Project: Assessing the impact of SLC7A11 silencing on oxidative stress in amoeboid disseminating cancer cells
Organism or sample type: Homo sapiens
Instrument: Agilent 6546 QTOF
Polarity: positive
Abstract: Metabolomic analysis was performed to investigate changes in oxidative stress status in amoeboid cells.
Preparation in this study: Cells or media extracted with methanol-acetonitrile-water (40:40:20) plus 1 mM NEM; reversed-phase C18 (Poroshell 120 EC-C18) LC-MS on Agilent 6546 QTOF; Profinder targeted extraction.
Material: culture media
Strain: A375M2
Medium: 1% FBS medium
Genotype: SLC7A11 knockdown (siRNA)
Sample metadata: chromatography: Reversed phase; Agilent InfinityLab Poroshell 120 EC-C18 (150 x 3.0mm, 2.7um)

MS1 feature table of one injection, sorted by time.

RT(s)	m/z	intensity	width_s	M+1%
555	1008.156	6.4e3	5	-
556	408.166	4.0e4	6	24
556	243.168	1.6e4	6	-
556	289.173	1.5e4	6	-
556	422.138	1.1e4	6	-
556	197.088	7.6e3	5	-
556	192.031	6.6e3	12	-
557	100.010	2.2e4	13	-
557	338.077	1.8e4	9	-
557	253.061	1.3e4	11	-
557	265.101	1.3e4	11	30
557	330.063	1.2e4	9	-
557	181.059	1.1e4	10	-
557	457.262	7.6e3	15	-
558	281.078	4.6e4	11	-
558	438.094	3.2e4	8	17
558	506.071	3.1e4	11	24
558	490.094	2.4e4	11	36
558	468.125	2.1e4	11	23
558	779.939	1.9e4	5	97
558	329.060	1.5e4	11	-
558	341.996	1.4e4	13	24
558	401.936	1.4e4	7	-
558	523.002	1.2e4	11	38
558	100.027	1.1e4	14	-
558	112.006	1.0e4	15	-
558	501.030	9.7e3	11	-
558	682.033	8.3e3	7	-
558	677.130	7.9e3	6	-
558	227.137	7.2e3	4	-
558	130.064	6.7e3	6	-
558	287.083	6.7e3	12	-
558	659.174	6.4e3	7	-
559	379.954	4.8e4	7	12
559	347.049	4.6e4	7	15
559	122.044	4.0e4	14	-
559	353.066	3.4e4	7	20
559	220.933	2.9e4	13	-
559	395.920	2.9e4	15	11
559	331.072	2.6e4	8	33
559	538.977	2.3e4	12	-
559	343.985	2.2e4	13	-
559	390.129	1.7e4	10	31
559	512.088	1.7e4	6	24
559	365.966	1.6e4	13	-
559	518.105	1.3e4	5	-
559	144.038	1.3e4	8	-
559	124.060	1.2e4	14	-
559	496.111	1.1e4	6	-
559	802.211	1.1e4	7	35
559	112.977	1.1e4	13	-
559	242.915	9.1e3	7	-
559	412.112	8.6e3	9	-
559	544.991	8.2e3	7	-
559	363.978	8.0e3	7	-
559	671.111	7.9e3	4	-
559	204.001	7.0e3	13	-
559	661.153	6.7e3	7	-
559	668.045	6.5e3	7	-
559	124.042	6.4e3	5	-
560	128.001	2.1e4	15	-
560	143.995	1.3e4	15	-
560	168.049	1.2e4	15	-
560	142.014	8.0e3	13	-
560	677.123	7.6e3	5	-
560	144.079	7.3e3	11	-
561	316.209	2.0e4	5	-
561	497.187	1.2e4	6	-
561	857.096	8.1e3	8	-
561	372.173	7.7e3	10	-
561	642.190	7.5e3	10	-
562	659.157	2.6e4	10	36
562	434.123	2.5e4	6	27
562	665.173	1.3e4	8	-
562	501.312	9.1e3	4	-
562	559.169	7.3e3	10	-
563	330.082	3.2e4	7	29
563	114.090	2.5e4	7	-
563	620.209	2.1e4	8	-
563	835.119	1.7e4	8	23
563	176.970	1.7e4	9	-
563	198.939	1.1e4	7	-
563	298.868	9.5e3	6	-
563	367.122	8.9e3	10	-
563	407.262	8.1e3	4	-
563	117.930	7.0e3	5	-
564	118.919	4.8e4	7	-
564	690.227	4.4e4	8	33
564	158.959	3.0e4	7	-
564	406.168	2.6e4	6	-
564	243.085	2.5e4	5	19
564	236.898	2.2e4	9	-
564	102.925	1.7e4	7	-
564	116.940	1.5e4	7	-
564	218.938	1.3e4	8	-
564	712.207	1.2e4	9	35
564	246.933	1.2e4	8	-
564	645.191	1.0e4	10	-
564	428.825	1.0e4	6	-
564	302.890	9.0e3	6	-
564	180.928	7.9e3	9	-
564	425.211	6.7e3	9	-
564	242.031	6.5e3	5	-
565	187.095	3.8e4	5	-
565	351.090	1.5e4	4	-
565	249.155	1.1e4	6	-
565	256.113	9.7e3	4	-
566	523.154	4.0e4	4	24
566	506.290	2.4e4	4	-
566	341.111	1.9e4	4	-
566	345.075	1.7e4	5	-
566	454.126	1.5e4	3	-
566	605.148	1.5e4	4	-
566	521.035	1.4e4	4	-
566	369.111	1.3e4	5	-
566	407.184	1.2e4	7	-
566	857.689	1.1e4	4	-
566	180.070	8.1e3	8	-
566	857.944	7.6e3	5	-
567	251.100	4.3e4	6	18
567	289.173	4.0e4	5	-
567	300.069	3.9e4	6	25
567	243.168	3.4e4	5	-
567	635.226	3.3e4	4	-
567	905.251	2.4e4	5	46
567	615.193	2.3e4	4	-
567	418.128	2.3e4	8	-
567	322.134	1.9e4	5	-
567	279.131	1.6e4	5	-
567	121.064	1.5e4	6	-
567	761.106	1.3e4	4	-
567	229.152	1.1e4	4	-
567	759.119	1.1e4	4	-
567	1181.387	1.0e4	4	-
567	233.127	1.0e4	4	-
567	326.114	9.4e3	7	-
567	277.066	9.1e3	5	-
567	1165.324	8.6e3	4	54
567	283.073	8.5e3	6	-
567	202.105	8.4e3	4	-
567	116.048	7.9e3	5	-
567	992.322	7.1e3	4	-
567	1319.301	7.0e3	4	73
567	264.077	6.5e3	3	-
568	372.119	5.1e4	5	-
568	120.043	5.0e4	5	13
568	147.043	3.5e4	5	-
568	106.064	2.5e4	5	-
568	105.044	2.0e4	5	-
568	1335.271	2.0e4	6	59
568	108.055	1.8e4	6	-
568	118.064	1.7e4	5	-
568	146.059	1.6e4	6	-
568	162.090	1.5e4	5	-
568	117.056	1.1e4	4	-
568	118.040	1.0e4	5	-
568	130.158	9.6e3	5	-
568	133.051	8.6e3	5	-
568	696.532	8.1e3	4	-
568	208.094	6.4e3	4	-
568	486.159	6.4e3	8	-
569	790.404	1.0e4	4	-
569	562.467	1.0e4	3	-
569	987.246	1.0e4	4	84
570	987.751	2.3e4	4	-
570	987.501	1.6e4	5	92
570	790.202	1.2e4	6	-
570	790.604	6.8e3	5	-
571	437.231	4.4e4	6	22
571	155.116	4.1e4	6	10
571	169.132	3.8e4	7	13
571	143.080	3.1e4	7	-
571	124.074	2.1e4	5	-
571	113.070	9.2e3	11	-
571	179.116	8.2e3	6	-
571	101.070	7.6e3	6	-
572	141.064	1.6e4	6	-
572	155.080	1.4e4	8	-
572	215.137	1.1e4	8	-
572	198.100	7.7e3	4	-
572	144.100	7.3e3	6	-
573	297.085	1.5e4	5	-
573	1682.037	6.9e3	11	-
573	561.749	6.7e3	15	-
574	227.100	3.2e4	6	-
574	202.051	2.4e4	8	-
574	169.095	2.3e4	6	-
574	110.059	1.7e4	14	-
574	247.109	1.6e4	6	-
574	139.085	1.4e4	6	-
574	199.106	1.0e4	6	-
574	337.024	7.4e3	5	-
574	176.072	6.7e3	6	-
575	362.238	1.4e4	7	-
575	1680.537	6.9e3	13	-
576	128.069	4.1e4	17	10
576	561.508	2.0e4	5	40
576	186.056	1.4e4	17	-
576	343.097	1.1e4	10	-
576	561.635	1.1e4	12	67
576	561.554	1.0e4	13	75
576	561.535	8.6e3	11	103
576	108.043	8.1e3	19	-
576	561.757	7.6e3	12	38
576	561.625	7.6e3	7	-
576	561.666	7.2e3	13	137
576	184.062	6.9e3	9	-
576	974.500	6.8e3	7	-
576	125.490	6.5e3	10	-
577	113.004	3.2e4	15	-
577	130.048	1.5e4	17	-
577	422.137	1.2e4	5	-
577	184.041	1.0e4	25	-
577	561.581	9.4e3	12	87
577	295.072	7.6e3	15	-
577	561.932	7.5e3	10	-
577	214.072	6.7e3	18	-
578	558.181	5.0e4	16	38
578	156.064	1.9e4	15	-
578	289.086	1.5e4	9	-
578	561.495	1.2e4	17	53
578	142.031	9.7e3	17	-
578	561.608	9.4e3	16	47
578	561.642	9.4e3	10	90
578	1118.356	9.4e3	13	70
579	1142.343	3.5e4	8	-
579	306.096	1.9e4	11	-
579	561.466	1.5e4	17	-
579	239.082	1.4e4	16	-
579	313.082	1.1e4	24	25
579	561.522	9.0e3	14	107
579	372.107	6.8e3	9	-
580	920.270	1.2e4	5	86
580	996.316	1.2e4	19	42
580	413.098	1.2e4	10	-
580	266.136	9.2e3	5	-
580	1151.076	9.1e3	4	-
580	562.496	9.1e3	6	-
580	561.696	7.6e3	16	126
580	451.210	7.6e3	5	-
580	561.677	6.6e3	15	-
580	260.088	6.4e3	9	-
581	563.233	4.3e4	19	29
581	243.168	2.9e4	10	19
581	920.666	2.7e4	5	-
581	920.464	2.5e4	5	27
581	289.173	2.3e4	11	25
581	767.390	2.1e4	6	-
581	580.162	2.1e4	9	32
581	767.223	2.0e4	5	114
581	593.174	1.9e4	7	38
581	921.063	1.8e4	6	-
581	1150.578	1.5e4	5	-
581	767.722	1.3e4	5	-
581	850.647	1.1e4	5	-
581	1150.332	1.0e4	4	153
581	522.309	9.6e3	5	-
581	170.116	9.5e3	11	-
581	921.073	9.1e3	6	-
581	441.094	8.8e3	6	-
581	571.338	8.7e3	9	-
581	925.064	8.5e3	5	-
581	598.133	8.1e3	8	-
581	850.444	7.5e3	5	-
581	1187.715	7.4e3	5	-
581	850.848	7.4e3	7	-
581	709.210	6.7e3	7	-
582	281.093	5.2e4	5	20
582	300.069	3.9e4	10	26
582	311.154	3.3e4	5	14
582	216.121	2.7e4	6	-
582	1335.271	2.3e4	7	50
582	136.074	2.0e4	9	-
582	732.444	1.4e4	5	-
582	761.105	1.4e4	9	34
582	771.220	1.3e4	6	-
582	277.067	1.0e4	12	-
582	311.064	9.9e3	6	-
582	1297.324	9.6e3	10	49
582	425.209	9.3e3	5	-
582	1165.324	9.3e3	10	52
582	771.057	9.0e3	5	88
582	723.227	7.8e3	10	-
582	924.860	7.6e3	5	-
582	197.987	7.1e3	21	-
583	146.025	5.3e4	5	-
583	225.097	3.8e4	5	-
583	498.153	2.7e4	7	31
583	253.115	2.5e4	7	-
583	187.095	1.8e4	5	-
583	174.183	1.8e4	5	-
583	593.321	1.5e4	6	37
583	230.046	1.4e4	11	-
583	341.075	1.1e4	6	-
583	223.069	1.1e4	5	-
583	337.082	9.1e3	8	-
583	1319.303	8.8e3	7	65
583	605.352	8.7e3	5	84
583	353.154	8.6e3	4	-
583	1061.338	8.2e3	9	57
583	350.118	7.6e3	4	-
583	255.077	7.6e3	6	-
583	476.302	7.4e3	5	-
584	329.108	2.1e4	7	26
584	265.113	1.6e4	10	-
584	341.164	1.3e4	4	-
584	392.123	1.3e4	7	-
584	746.198	1.1e4	5	-
584	627.192	8.9e3	6	-
584	802.212	8.6e3	5	-
584	426.127	8.5e3	7	-
584	777.093	7.6e3	19	-
584	1181.285	7.0e3	6	-
584	801.409	7.0e3	5	-
584	934.809	6.9e3	6	-
584	1002.765	6.9e3	4	-
584	701.360	6.7e3	7	-
585	240.120	2.6e4	5	-
585	283.072	2.1e4	10	19
585	464.169	1.8e4	6	-
585	213.071	9.6e3	6	-
585	550.177	8.1e3	9	-
585	194.115	8.0e3	4	-
585	882.857	7.1e3	6	-
585	802.408	6.7e3	5	-
585	235.072	6.5e3	4	-
585	565.156	6.5e3	9	-
586	335.103	4.2e4	8	21
586	706.207	2.4e4	9	33
586	621.209	2.2e4	6	29
586	570.322	1.3e4	4	-
586	446.159	1.2e4	5	-
586	882.451	7.6e3	4	-
586	882.654	7.0e3	4	-
586	438.136	6.9e3	15	-
586	542.172	6.4e3	7	-
587	247.072	1.5e4	12	-
587	169.074	1.4e4	5	-
587	889.796	9.4e3	5	-
587	539.109	7.2e3	10	-
588	212.087	4.6e4	6	12
588	528.273	2.2e4	6	33
588	316.976	9.4e3	8	-
588	702.140	9.1e3	9	-
588	681.354	8.1e3	5	-
588	663.191	7.8e3	9	-
589	158.959	3.3e4	20	-
589	458.120	1.4e4	48	29
589	120.079	1.1e4	25	-
589	602.810	9.7e3	5	118
589	778.262	8.0e3	5	-
589	907.803	8.0e3	5	-
589	218.887	7.3e3	17	-
589	200.927	7.1e3	21	-
589	775.549	6.7e3	7	-
590	686.174	3.3e4	9	29
590	209.126	2.7e4	5	-
590	116.940	1.9e4	18	-
590	723.235	1.4e4	6	-
590	180.928	1.3e4	18	-
590	775.258	1.2e4	6	-
590	351.573	1.1e4	8	-
590	298.867	1.1e4	9	-
590	775.408	9.4e3	5	-
590	215.123	8.6e3	8	-
590	819.057	7.2e3	14	-
590	778.400	7.1e3	8	-
590	904.461	6.7e3	8	-
591	180.061	3.2e4	15	-
591	236.898	2.2e4	10	-
591	102.924	2.1e4	18	-
591	495.236	1.2e4	5	-
591	218.937	1.2e4	21	-
591	198.938	1.1e4	19	-
591	300.214	1.1e4	5	-
591	425.271	1.0e4	8	-
591	140.949	7.9e3	17	-
591	903.973	7.7e3	5	89
591	678.607	7.7e3	7	-
591	302.889	7.3e3	16	-
591	343.127	7.1e3	5	-
591	818.734	6.8e3	4	-
591	117.930	6.7e3	15	-
591	740.948	6.6e3	7	-
592	413.247	4.3e4	5	26
592	176.969	1.5e4	20	-
592	528.196	1.4e4	16	-
592	239.123	1.3e4	6	-
592	246.932	1.0e4	23	-
592	863.938	8.4e3	7	90
592	740.810	8.2e3	5	-
592	695.325	6.9e3	5	-
593	334.219	1.0e4	5	-
593	740.665	9.0e3	7	-
593	520.327	8.5e3	4	-
594	146.025	4.2e4	5	-
594	646.183	4.0e4	8	28
594	281.093	3.9e4	6	20
594	100.020	3.5e4	6	-
594	303.074	2.8e4	5	-
